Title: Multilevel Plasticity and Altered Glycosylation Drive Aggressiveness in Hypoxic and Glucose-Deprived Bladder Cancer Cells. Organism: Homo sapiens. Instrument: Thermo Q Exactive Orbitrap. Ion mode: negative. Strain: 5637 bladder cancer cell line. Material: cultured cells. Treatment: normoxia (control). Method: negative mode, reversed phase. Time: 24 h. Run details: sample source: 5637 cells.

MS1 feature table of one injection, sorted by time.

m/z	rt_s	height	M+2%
114.9253	694	1.0e5	-
175.0259	694	9.6e4	-
188.0210	694	9.2e4	-
156.9885	694	7.8e4	-
118.0112	694	7.8e4	-
163.0255	694	7.6e4	-
128.9960	694	7.2e4	-
146.9867	694	6.6e4	-
871.5835	694	5.7e4	-
200.0326	694	5.6e4	-
148.9985	694	5.4e4	-
203.0329	694	4.6e4	-
107.0241	695	6.2e5	-
162.9818	695	2.8e5	-
125.8991	695	1.7e5	-
133.0150	695	1.4e5	-
151.0506	695	1.0e5	-
137.9936	695	9.5e4	-
212.0328	695	9.3e4	-
161.0210	695	8.7e4	-
176.0097	695	8.6e4	-
180.0160	695	8.1e4	-
173.0101	695	6.6e4	-
156.0308	695	6.1e4	-
164.9801	695	5.2e4	-
138.9598	695	4.8e4	-
133.9988	696	4.1e5	-
123.0191	696	3.9e5	-
822.5728	696	3.8e5	-
119.0120	696	3.6e5	-
85.9985	696	3.4e5	-
103.9200	696	2.5e5	-
118.9916	696	1.9e5	-
223.9848	696	1.7e5	-
184.0374	696	1.6e5	-
85.0032	696	1.4e5	-
107.0354	696	1.3e5	-
137.9660	696	1.0e5	-
177.0163	696	1.0e5	-
110.9748	696	8.7e4	-
125.9328	696	8.5e4	-
101.9822	696	8.3e4	-
141.9280	696	7.7e4	-
188.0324	696	7.2e4	-
829.5733	696	6.9e4	-
766.5727	696	6.7e4	-
125.9325	696	6.4e4	-
217.8493	696	5.8e4	-
137.9826	696	5.4e4	-
199.0373	696	5.4e4	-
199.0260	696	4.9e4	-
136.9985	698	5.4e5	-
112.9982	698	4.6e5	-
149.9761	698	4.5e5	-
160.0021	698	4.0e5	-
146.0054	698	3.5e5	-
132.0196	698	3.2e5	-
200.0213	698	3.0e5	-
847.5850	698	3.0e5	-
196.0107	698	2.5e5	-
369.8791	698	2.1e5	-
218.9062	698	2.0e5	-
98.9480	698	2.0e5	-
159.0306	698	2.0e5	-
213.9639	698	2.0e5	-
161.0100	698	1.9e5	-
146.0282	698	1.8e5	-
269.2494	698	1.7e5	-
223.8646	698	1.6e5	-
197.9211	698	1.5e5	-
168.9888	698	1.3e5	-
107.9194	698	1.1e5	-
116.0246	698	1.1e5	-
131.0229	698	1.1e5	-
183.0307	698	1.1e5	-
146.0349	698	9.2e4	-
121.0147	698	9.0e4	-
230.9866	698	8.3e4	-
147.9968	698	8.2e4	-
195.9219	698	8.2e4	-
152.0094	698	7.8e4	-
314.1688	698	5.9e4	-
179.0360	698	5.8e4	-
107.9386	698	5.7e4	-
171.0307	698	5.4e4	-
102.0087	698	4.9e4	-
123.9336	699	6.0e5	-
236.9796	699	5.9e5	-
145.0149	699	5.5e5	-
117.0198	699	5.1e5	-
100.9249	699	3.8e5	-
222.8561	699	3.5e5	-
170.0103	699	2.6e5	-
211.9879	699	2.1e5	-
191.8921	699	1.8e5	-
186.9819	699	1.7e5	-
136.0008	699	1.5e5	-
183.0421	699	1.5e5	-
291.9278	699	1.4e5	-
206.9886	699	1.3e5	-
202.9773	699	1.3e5	-
219.9841	699	1.2e5	-
180.9889	699	1.1e5	-
371.8772	699	1.1e5	-
158.9867	699	1.1e5	-
244.9858	699	1.1e5	-
208.9843	699	1.1e5	-
182.8742	699	1.0e5	-
97.9303	699	1.0e5	-
151.0142	699	9.6e4	-
135.0192	699	9.6e4	-
194.0219	699	8.8e4	-
255.8370	699	8.4e4	-
281.9814	699	8.3e4	-
101.9219	699	8.1e4	-
100.9451	699	7.8e4	-
252.9745	699	7.7e4	-
155.9236	699	7.7e4	-
184.0151	699	7.4e4	-
101.0009	699	6.8e4	-
157.0261	699	6.5e4	-
195.0696	699	6.4e4	-
209.0217	699	6.3e4	-
262.8293	699	5.9e4	-
302.9719	699	5.7e4	-
187.0256	699	5.7e4	-
293.7859	699	5.4e4	-
196.0264	699	5.4e4	-
226.8251	699	5.3e4	-
227.0828	700	7.0e5	-
121.0035	700	5.8e5	-
251.0964	700	5.0e5	-
248.9991	700	3.8e5	-
236.0966	700	3.2e5	-
209.0853	700	3.1e5	-
174.9820	700	2.8e5	-
141.0200	700	2.8e5	-
268.0514	700	2.7e5	-
224.8561	700	2.7e5	-
176.0210	700	2.6e5	-
252.0732	700	2.6e5	-
144.0197	700	2.6e5	-
131.0356	700	2.4e5	-
123.9728	700	2.2e5	-
186.0166	700	2.1e5	-
258.9816	700	1.8e5	-
249.9708	700	1.4e5	-
426.9691	700	1.3e5	-
336.9739	700	1.2e5	-
274.9767	700	1.2e5	-
110.9332	700	1.2e5	-
248.9603	700	1.2e5	-
160.0146	700	1.1e5	-
119.0009	700	1.1e5	-
197.0328	700	1.1e5	-
194.0105	700	1.1e5	-
197.0081	700	9.7e4	-
189.0052	700	9.5e4	-
115.9435	700	8.9e4	-
373.0975	700	8.5e4	-
160.9961	700	8.1e4	-
156.9907	700	7.7e4	-
155.0357	700	7.7e4	-
154.9838	700	7.6e4	-
158.0102	700	7.4e4	-
215.9831	700	7.2e4	-
202.0370	700	7.1e4	-
131.9149	700	6.5e4	-
218.9863	700	6.3e4	-
315.9830	700	6.1e4	-
168.0199	700	6.0e4	-
101.9468	700	6.0e4	-
212.9793	700	5.9e4	-
105.9192	702	6.2e5	-
126.9042	702	3.9e5	-
277.1851	702	3.4e5	-
347.9906	702	2.1e5	-
223.1012	702	1.6e5	-
158.9182	702	1.5e5	-
101.9233	702	1.1e5	-
186.9142	702	1.0e5	-
192.0315	702	8.1e4	-
203.8463	702	7.9e4	-
285.9929	702	7.5e4	-
119.0242	702	7.4e4	-
148.0254	702	6.3e4	-
185.0103	702	6.3e4	-
474.9646	702	6.2e4	-
237.0806	702	5.8e4	-
190.8837	703	4.8e5	-
192.8834	703	4.2e5	-
145.9639	703	1.7e5	-
323.1543	703	9.9e4	-
102.9225	703	7.9e4	-
142.0039	703	7.4e4	-
237.1171	703	6.3e4	-
259.8137	703	5.3e4	-
185.0326	703	4.8e4	-
351.1857	704	5.8e5	-
280.9835	704	8.4e4	-
323.1695	704	8.1e4	-
261.8137	704	7.4e4	-
172.0149	704	5.7e4	-
308.1593	705	8.0e4	-
141.9185	705	7.8e4	-
134.8992	705	7.5e4	-
209.0329	705	5.1e4	-
333.2810	707	5.2e5	-
220.9626	707	2.3e5	-
200.9547	707	1.7e5	-
128.9959	707	1.0e5	-
337.1702	707	7.1e4	-
191.0208	707	7.1e4	-
201.9060	707	5.8e4	-
295.2651	708	2.5e5	-
257.9398	708	1.2e5	-
164.9607	708	7.1e4	-
307.1559	709	3.5e5	-
209.0126	711	3.7e5	-
125.8993	711	2.0e5	-
293.1407	711	8.4e4	-
101.9327	711	5.5e4	-
132.9227	712	3.1e5	-
555.2745	712	2.9e5	-
249.1536	712	9.2e4	-
145.9635	712	7.1e4	-
180.9810	712	7.0e4	-
248.0157	712	6.8e4	-
163.9114	712	5.2e4	-
117.9242	712	5.0e4	-
297.1538	713	6.8e5	-
421.2279	713	3.0e5	-
157.9004	713	2.2e5	-
128.9959	713	1.1e5	-
216.8539	713	1.1e5	-
168.9808	713	8.0e4	-
251.1329	713	7.1e4	-
574.9582	713	5.2e4	-
194.9967	715	1.7e5	-
134.8897	715	7.1e4	-
154.9649	715	6.2e4	-
313.0983	715	6.0e4	-
225.7962	715	6.0e4	-
145.9230	715	5.8e4	-
1048.6957	716	4.5e5	-
148.9059	716	3.4e5	-
183.9917	716	1.9e5	-
337.1854	716	8.4e4	-
153.8680	716	5.1e4	-
269.2493	716	4.8e4	-
335.1910	717	8.6e4	-
481.2588	717	8.0e4	-
422.2312	717	7.5e4	-
112.9886	717	4.9e4	-
129.0185	718	2.2e5	-
533.2903	718	1.5e5	-
158.9905	718	7.1e4	-
531.2742	718	6.5e4	-
313.0793	720	9.3e4	-
223.0286	720	7.3e4	-
378.1577	720	6.0e4	-
459.3284	721	2.3e5	-
321.2807	721	1.5e5	-
339.3277	721	1.3e5	-
269.2132	721	1.0e5	-
495.3049	721	8.9e4	-
325.1652	721	8.2e4	-
522.3242	722	7.8e4	-
273.0210	722	5.7e4	-
182.9799	722	4.5e4	-
365.3436	724	3.3e5	-
132.9910	724	2.2e5	-
367.3594	724	1.1e5	-
379.2172	724	5.0e4	-
201.0165	724	4.8e4	-
294.9829	724	4.6e4	-
763.5716	725	1.3e5	-
507.2744	725	1.1e5	-
163.0256	725	4.8e4	-
736.5539	726	7.2e4	-
97.9303	726	4.6e4	-
776.5479	728	1.7e5	-
557.2909	728	6.9e4	-
803.5657	728	5.4e4	-
441.2541	729	5.8e5	-
169.8769	729	4.9e5	-
291.2008	729	4.9e5	-
349.2065	729	4.1e5	-
140.9798	729	2.8e5	-
653.3038	729	1.5e5	-
486.2853	729	9.8e4	-
116.9320	729	7.4e4	-
182.9967	729	5.3e4	-
525.3244	729	5.0e4	-
180.0160	729	4.9e4	-
80.9157	729	4.7e4	-
188.0324	729	4.6e4	-
162.8656	729	4.6e4	-
747.5668	730	7.3e4	-
832.6074	730	5.1e4	-
172.0259	730	4.5e4	-
529.3066	731	1.2e5	-
111.0191	731	5.0e4	-
573.3332	733	6.1e4	-
186.9820	733	5.2e4	-
295.2285	734	6.1e4	-
101.9823	734	4.6e4	-
128.9960	735	1.7e5	-
307.1958	737	2.0e5	-
171.8739	737	1.7e5	-
303.2009	737	1.2e5	-
146.0054	737	8.3e4	-
806.5850	737	6.4e4	-
388.2541	737	5.7e4	-
493.6904	738	6.4e4	-
194.8556	738	5.9e4	-
703.5216	738	4.7e4	-
147.9622	739	5.9e4	-
196.8530	739	5.2e4	-
329.2707	741	6.5e5	-
379.2533	741	6.3e5	-
567.5375	741	6.1e5	-
235.9886	741	3.9e5	-
319.2417	741	2.8e5	-
143.9213	741	1.9e5	-
383.1908	741	1.4e5	-
505.3343	741	8.1e4	-
112.9264	741	6.1e4	-
156.9907	741	5.5e4	-
167.8771	742	5.8e5	-
368.2429	742	5.5e5	-
127.9146	742	5.1e5	-
137.9859	742	5.1e5	-
174.0362	742	3.2e5	-
125.8993	742	3.1e5	-
459.3283	742	2.9e5	-
254.0656	742	2.0e5	-
467.2615	742	1.5e5	-
420.3357	742	1.3e5	-
342.0973	742	1.0e5	-
341.2233	742	9.1e4	-
152.9857	742	9.0e4	-
200.0617	742	9.0e4	-
149.0099	742	7.7e4	-
352.2691	742	7.5e4	-
134.8896	742	7.0e4	-
161.0576	742	6.9e4	-
146.9592	742	6.7e4	-
351.2528	743	2.0e5	-
429.3345	743	1.6e5	-
114.9253	743	8.0e4	-
150.0415	743	5.5e4	-
146.9713	743	5.3e4	-
412.3446	745	2.5e5	-
128.9126	745	1.0e5	-
118.9319	745	8.2e4	-
391.3594	745	7.6e4	-
116.9328	745	7.2e4	-
178.8769	745	5.9e4	-
148.0255	745	5.0e4	-
248.9686	746	7.4e4	-
227.2019	746	6.9e4	-
884.5417	746	5.9e4	-
523.6917	746	5.6e4	-
166.9932	747	1.0e5	-
262.0100	748	7.1e4	-
279.2336	748	4.9e4	-
355.2866	750	7.3e4	-
571.4710	752	5.1e5	-
544.4517	752	1.2e5	-
554.4806	752	7.7e4	-
156.9905	752	6.4e4	-
483.2743	754	4.1e5	-
508.2074	754	1.6e5	-
522.3241	754	9.5e4	-
417.2119	754	8.0e4	-
420.2439	754	7.1e4	-
393.1968	754	6.8e4	-
134.0352	754	5.6e4	-
115.0756	754	5.3e4	-
197.0042	755	2.2e5	-
127.9260	755	9.9e4	-
116.9233	755	7.3e4	-
619.2910	755	6.8e4	-
112.9805	755	5.8e4	-
182.9799	755	5.7e4	-
217.8493	755	4.8e4	-
125.8992	758	2.8e5	-
305.2165	758	1.3e5	-
229.9978	758	5.3e4	-
151.0142	758	4.9e4	-
171.9000	759	1.4e5	-
247.8826	759	7.0e4	-
156.9911	759	6.0e4	-
366.9855	760	5.6e4	-
180.0332	762	3.9e5	-
97.9115	762	2.6e5	-
446.2596	762	2.5e5	-
520.7138	762	1.5e5	-
230.8746	762	1.5e5	-
